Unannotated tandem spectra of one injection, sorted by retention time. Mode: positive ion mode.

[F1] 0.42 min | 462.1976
peak_list <- data.frame(mz = c(132.101, 86.096, 133.060, 133.102, 287.111, 130.045),
  intensity = c(100, 41, 19, 6, 4, 3))

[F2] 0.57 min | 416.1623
peak_list <- data.frame(mz = c(284.101, 161.046, 233.067, 170.051, 321.086, 201.008, 303.074, 191.040, 182.034, 237.028, 219.017, 203.072, 203.057, 158.997, 201.043, 285.102, 219.052, 322.087, 234.071, 97.029, 177.008, 177.044),
  intensity = c(100, 75, 58, 50, 45, 12, 12, 11, 10, 9, 9, 9, 8, 8, 8, 6, 6, 5, 5, 5, 5, 5))

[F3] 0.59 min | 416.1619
peak_list <- data.frame(mz = c(284.101, 161.046, 170.051, 233.067, 321.086, 219.017, 237.027, 303.077, 201.006, 152.040, 182.036, 203.076, 203.056, 212.063, 191.038, 177.005, 224.065, 177.042, 322.089, 97.029, 158.999, 195.053),
  intensity = c(100, 86, 69, 69, 47, 18, 17, 15, 14, 13, 12, 11, 9, 8, 8, 8, 7, 7, 7, 6, 6, 6))

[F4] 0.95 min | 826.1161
peak_list <- data.frame(mz = c(622.029, 188.070, 623.032, 205.097),
  intensity = c(100, 29, 16, 13))

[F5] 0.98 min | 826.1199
peak_list <- data.frame(mz = c(622.028, 188.070, 205.097, 623.032, 189.073, 624.032),
  intensity = c(100, 24, 15, 15, 4, 4))

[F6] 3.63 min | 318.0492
peak_list <- data.frame(mz = c(303.050, 164.069, 188.071, 304.052, 159.093, 98.976, 110.975, 86.097, 153.015, 257.044, 170.996, 189.007, 143.002, 152.985, 146.997, 146.053, 136.072, 157.130, 132.078, 158.995, 305.058, 198.019),
  intensity = c(100, 20, 19, 13, 12, 11, 11, 10, 9, 8, 8, 8, 6, 6, 6, 5, 5, 5, 5, 4, 4, 4))

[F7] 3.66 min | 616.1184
peak_list <- data.frame(mz = c(317.084, 287.056, 289.060, 288.058, 451.115, 540.008, 558.015, 303.050, 450.109, 477.986, 318.085, 475.989, 318.047, 449.109, 393.966, 455.985, 325.032, 304.049, 324.021, 353.956, 452.120, 289.939),
  intensity = c(100, 41, 37, 35, 32, 23, 19, 18, 16, 11, 9, 8, 8, 7, 6, 6, 6, 6, 5, 5, 5, 5))

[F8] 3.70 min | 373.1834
peak_list <- data.frame(mz = c(373.182, 371.165, 206.011, 153.019, 143.121, 120.991, 371.125),
  intensity = c(100, 14, 8, 6, 5, 3, 3))

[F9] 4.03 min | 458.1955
peak_list <- data.frame(mz = c(415.194, 83.049, 373.185, 383.166, 233.058, 416.193, 179.048, 186.057, 413.181, 211.130, 158.065, 162.024, 374.185, 397.182, 371.169, 144.013, 156.134, 116.016, 239.126, 289.054, 209.109, 441.178),
  intensity = c(100, 35, 28, 16, 15, 13, 12, 10, 9, 9, 9, 9, 7, 7, 6, 6, 6, 6, 5, 5, 5, 5))

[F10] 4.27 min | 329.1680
peak_list <- data.frame(mz = c(147.043, 163.038, 119.049, 204.099, 148.047, 135.043, 129.136, 220.096, 112.112, 145.026, 91.054, 164.042, 275.170),
  intensity = c(100, 40, 21, 15, 13, 10, 7, 7, 6, 6, 5, 4, 3))

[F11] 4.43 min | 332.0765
peak_list <- data.frame(mz = c(317.053, 316.045, 332.077, 147.043, 300.049, 318.053, 145.026, 177.053, 149.057, 204.103, 119.047, 301.069, 272.029),
  intensity = c(100, 69, 42, 18, 11, 11, 7, 7, 6, 4, 3, 3, 3))

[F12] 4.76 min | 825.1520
peak_list <- data.frame(mz = c(663.098, 333.060, 664.101, 303.049, 332.052, 343.045, 331.044, 334.063, 665.103, 645.088, 304.054, 315.050, 344.047, 314.043),
  intensity = c(100, 82, 37, 32, 31, 23, 21, 14, 10, 8, 6, 5, 4, 3))

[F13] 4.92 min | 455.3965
peak_list <- data.frame(mz = c(455.396, 156.138, 170.154, 157.141, 241.227, 171.151, 227.213, 437.377, 283.235, 357.322, 438.379, 269.223, 228.214),
  intensity = c(100, 97, 67, 13, 10, 9, 9, 5, 4, 4, 3, 3, 3))

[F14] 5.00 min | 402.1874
peak_list <- data.frame(mz = c(147.044, 163.039, 204.102, 119.049, 275.175, 220.097, 148.046, 379.039, 364.016, 129.137, 291.173, 135.044, 145.029, 91.055),
  intensity = c(100, 26, 20, 15, 13, 11, 8, 7, 5, 5, 5, 4, 4, 3))

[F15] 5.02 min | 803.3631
peak_list <- data.frame(mz = c(611.250, 657.327, 458.171, 773.302, 612.254, 643.276, 658.331, 357.144, 204.066, 446.171, 641.333, 325.117, 287.139, 459.173, 490.197, 639.320, 275.174, 774.306, 644.278, 495.296, 487.172, 166.086),
  intensity = c(100, 62, 37, 35, 34, 29, 27, 19, 17, 16, 15, 14, 13, 12, 12, 11, 11, 10, 10, 9, 9, 9))

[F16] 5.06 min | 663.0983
peak_list <- data.frame(mz = c(359.040, 481.076, 663.100, 360.044, 453.081, 482.080, 183.028, 317.069, 622.031, 333.062, 454.086, 527.080),
  intensity = c(100, 30, 23, 18, 11, 9, 7, 6, 6, 5, 5, 4))

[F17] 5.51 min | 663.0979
peak_list <- data.frame(mz = c(333.060, 303.049, 343.044, 332.051, 663.097, 331.044, 334.063, 304.053, 314.041, 315.048, 318.037, 344.048, 645.088, 317.028, 183.028, 275.055, 617.094, 289.033, 435.072, 288.026),
  intensity = c(100, 98, 37, 35, 24, 21, 19, 18, 10, 9, 8, 7, 6, 5, 5, 4, 4, 4, 3, 3))

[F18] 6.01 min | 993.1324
peak_list <- data.frame(mz = c(303.050, 333.060, 183.028, 332.051, 663.100, 331.042, 343.047, 645.086, 993.137, 673.080, 315.048, 334.065, 664.104, 646.090, 314.040, 811.111, 304.051, 344.046, 184.030, 812.121, 617.091, 674.090),
  intensity = c(100, 71, 51, 49, 42, 42, 42, 37, 37, 23, 16, 16, 14, 13, 12, 11, 11, 10, 9, 9, 8, 7))

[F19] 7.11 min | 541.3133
peak_list <- data.frame(mz = c(539.319, 541.315, 377.267, 378.270),
  intensity = c(100, 12, 8, 3))

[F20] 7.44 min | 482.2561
peak_list <- data.frame(mz = c(337.273, 148.998, 338.277, 95.086, 155.009, 263.234, 377.271, 93.071, 183.041, 175.147, 133.099, 137.131, 98.984, 223.035, 121.101),
  intensity = c(100, 45, 17, 6, 5, 5, 4, 4, 4, 3, 3, 3, 3, 3, 3))

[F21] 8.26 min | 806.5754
peak_list <- data.frame(mz = c(146.981, 806.570, 749.510, 625.516, 623.503, 747.494, 601.520, 626.515, 750.514, 748.494, 603.532, 624.504, 551.503, 604.548, 184.073, 504.342, 602.523, 86.100, 467.255, 502.329, 164.991, 265.254),
  intensity = c(100, 63, 41, 39, 38, 36, 28, 20, 18, 16, 16, 15, 11, 11, 8, 7, 6, 6, 6, 6, 5, 5))

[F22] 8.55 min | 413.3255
peak_list <- data.frame(mz = c(413.324, 337.204, 339.221, 357.231, 163.016),
  intensity = c(100, 20, 19, 6, 5))

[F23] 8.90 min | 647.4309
peak_list <- data.frame(mz = c(521.420, 522.421, 149.131, 337.276, 241.175, 107.087, 167.144, 263.233, 523.416, 111.081, 522.360, 97.102, 97.063, 183.042, 81.070, 95.089, 127.014, 259.188),
  intensity = c(100, 39, 15, 13, 11, 9, 8, 7, 6, 6, 4, 4, 4, 4, 4, 4, 4, 4))

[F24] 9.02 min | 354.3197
peak_list <- data.frame(mz = c(184.074, 264.268, 125.000, 265.272, 185.077, 86.096, 256.263, 82.065),
  intensity = c(100, 78, 23, 13, 9, 5, 4, 3))

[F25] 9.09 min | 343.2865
peak_list <- data.frame(mz = c(184.074, 264.269, 124.999, 265.271, 86.098, 185.081, 93.069),
  intensity = c(100, 56, 34, 10, 8, 4, 3))

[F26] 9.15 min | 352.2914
peak_list <- data.frame(mz = c(184.073, 264.268, 125.000, 265.272, 86.097, 185.076, 256.264),
  intensity = c(100, 68, 20, 13, 8, 5, 3))

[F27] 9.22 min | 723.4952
peak_list <- data.frame(mz = c(184.073, 148.997, 723.496, 666.483, 542.491, 601.521, 597.486, 575.505, 543.498, 667.488, 146.982, 598.490, 599.500, 576.515, 602.524, 263.237, 579.523, 467.254, 95.085, 185.075, 167.008, 577.519),
  intensity = c(100, 79, 66, 58, 50, 49, 41, 24, 19, 18, 15, 14, 14, 11, 11, 11, 10, 8, 7, 7, 7, 6))

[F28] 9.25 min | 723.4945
peak_list <- data.frame(mz = c(184.073, 148.997, 723.493, 601.520, 597.484, 542.492, 666.485, 575.505, 598.486, 667.488, 543.495, 599.500, 467.254, 576.506, 579.527, 337.269, 577.506, 146.983, 339.290, 239.239, 602.519, 668.495),
  intensity = c(100, 81, 65, 52, 52, 41, 35, 27, 20, 16, 14, 11, 11, 11, 11, 9, 8, 8, 7, 7, 7, 6))

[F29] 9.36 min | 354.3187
peak_list <- data.frame(mz = c(184.073, 264.269, 124.999, 265.274, 86.097, 185.076, 96.081),
  intensity = c(100, 68, 14, 10, 7, 6, 5))

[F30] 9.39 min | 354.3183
peak_list <- data.frame(mz = c(184.073, 264.268, 125.002, 86.096, 265.273, 185.078, 131.089, 266.280, 256.258, 82.066),
  intensity = c(100, 52, 18, 11, 8, 6, 4, 3, 3, 3))

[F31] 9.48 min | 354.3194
peak_list <- data.frame(mz = c(184.073, 264.267, 124.999, 265.273, 86.096, 185.074, 82.065, 117.072),
  intensity = c(100, 58, 19, 16, 6, 5, 5, 4))

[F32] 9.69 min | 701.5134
peak_list <- data.frame(mz = c(184.073, 575.505, 576.508, 313.276, 185.077, 239.237, 183.041),
  intensity = c(100, 47, 22, 5, 5, 4, 3))

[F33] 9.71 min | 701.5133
peak_list <- data.frame(mz = c(184.073, 575.504, 576.507, 313.274, 185.077, 239.237, 263.238, 183.042, 125.000),
  intensity = c(100, 45, 19, 5, 5, 4, 4, 3, 3))

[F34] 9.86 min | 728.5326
peak_list <- data.frame(mz = c(601.522, 184.073, 602.524, 362.278, 361.274, 148.997, 725.498, 599.499, 339.291, 183.041, 109.102, 263.237, 603.536, 279.270, 577.512, 265.253, 364.263, 337.273, 584.508, 365.269, 121.101, 203.179),
  intensity = c(100, 76, 33, 23, 18, 15, 13, 12, 9, 8, 8, 7, 7, 6, 6, 6, 6, 5, 5, 4, 4, 4))

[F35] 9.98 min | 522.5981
peak_list <- data.frame(mz = c(522.596, 381.322, 184.077),
  intensity = c(100, 4, 3))

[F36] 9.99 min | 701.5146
peak_list <- data.frame(mz = c(184.073, 575.504, 576.508, 337.274, 313.274, 183.042, 577.511, 263.238, 95.087, 338.276, 123.117, 239.238, 185.075, 109.101, 137.132),
  intensity = c(100, 80, 38, 28, 8, 8, 7, 7, 6, 5, 5, 5, 4, 4, 3))

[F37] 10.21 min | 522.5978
peak_list <- data.frame(mz = c(522.601, 520.581, 184.074),
  intensity = c(100, 4, 4))

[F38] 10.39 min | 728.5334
peak_list <- data.frame(mz = c(601.519, 337.274, 602.524, 603.532, 148.997, 599.497, 589.523, 338.278, 725.503, 339.288, 184.073, 263.237, 585.523, 183.040, 600.510, 95.087, 390.277, 591.532, 604.537, 265.247, 577.516, 155.010),
  intensity = c(100, 56, 34, 23, 18, 17, 16, 14, 13, 11, 10, 10, 9, 9, 8, 8, 7, 7, 6, 6, 6, 6))

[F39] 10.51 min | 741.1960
peak_list <- data.frame(mz = c(184.074, 299.062, 361.273, 359.029, 225.043, 239.095, 300.062, 167.055, 344.977, 362.279, 415.034, 601.515, 149.045, 378.277, 360.026, 737.610, 281.050, 301.058, 285.010, 355.069, 602.521, 341.016),
  intensity = c(100, 80, 69, 57, 27, 27, 26, 24, 21, 21, 19, 19, 18, 17, 16, 16, 16, 15, 13, 13, 13, 13))

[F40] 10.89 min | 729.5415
peak_list <- data.frame(mz = c(601.519, 184.073, 603.534, 602.523, 604.541, 183.042, 265.253, 339.288, 148.998, 363.287, 337.272, 726.511, 600.505, 135.115, 95.085, 263.238, 605.538, 578.520, 121.103, 111.118, 149.131, 364.292),
  intensity = c(100, 58, 49, 43, 18, 15, 14, 11, 11, 11, 10, 9, 8, 7, 7, 6, 5, 5, 5, 4, 4, 4))

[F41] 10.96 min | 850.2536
peak_list <- data.frame(mz = c(355.070, 359.029, 371.100, 356.070, 299.064, 223.063, 429.086, 285.009, 124.086, 357.067, 300.061, 601.523, 430.090, 360.029, 372.103, 373.081, 225.044, 445.126, 281.052, 297.081, 361.026, 415.036),
  intensity = c(100, 45, 42, 40, 40, 28, 25, 17, 17, 16, 15, 14, 14, 14, 13, 12, 11, 11, 10, 9, 8, 7))

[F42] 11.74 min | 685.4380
peak_list <- data.frame(mz = c(685.438, 682.567),
  intensity = c(100, 1))

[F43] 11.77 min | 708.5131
peak_list <- data.frame(mz = c(551.329, 607.393, 495.267, 663.456, 664.462, 608.398, 552.334, 496.269, 439.201, 184.073, 665.458, 553.341, 609.400, 440.203, 705.465),
  intensity = c(100, 93, 79, 75, 42, 40, 38, 23, 15, 14, 9, 6, 5, 4, 4))

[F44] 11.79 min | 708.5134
peak_list <- data.frame(mz = c(551.329, 495.267, 663.454, 607.392, 664.458, 608.397, 552.333, 496.274, 184.075, 439.201, 553.336, 665.463, 609.400, 185.080, 497.275, 440.202, 610.401),
  intensity = c(100, 92, 85, 82, 47, 43, 34, 30, 15, 15, 9, 9, 7, 5, 4, 3, 3))

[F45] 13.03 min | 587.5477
peak_list <- data.frame(mz = c(587.549, 584.543),
  intensity = c(100, 4))

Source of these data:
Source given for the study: food metagenome
Acquired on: maXis
This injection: method: C18 reverse phase UHPLC, ESI positive, Bruker maXis impact HD; food category: food_source_plant; setting: solid material, frozen; extract: ethanol-water (19:1); material: Grain_mixtures_zoo_foods_corn_base
Project: GFOP - Food - Beverage - Data set 1
Keywords: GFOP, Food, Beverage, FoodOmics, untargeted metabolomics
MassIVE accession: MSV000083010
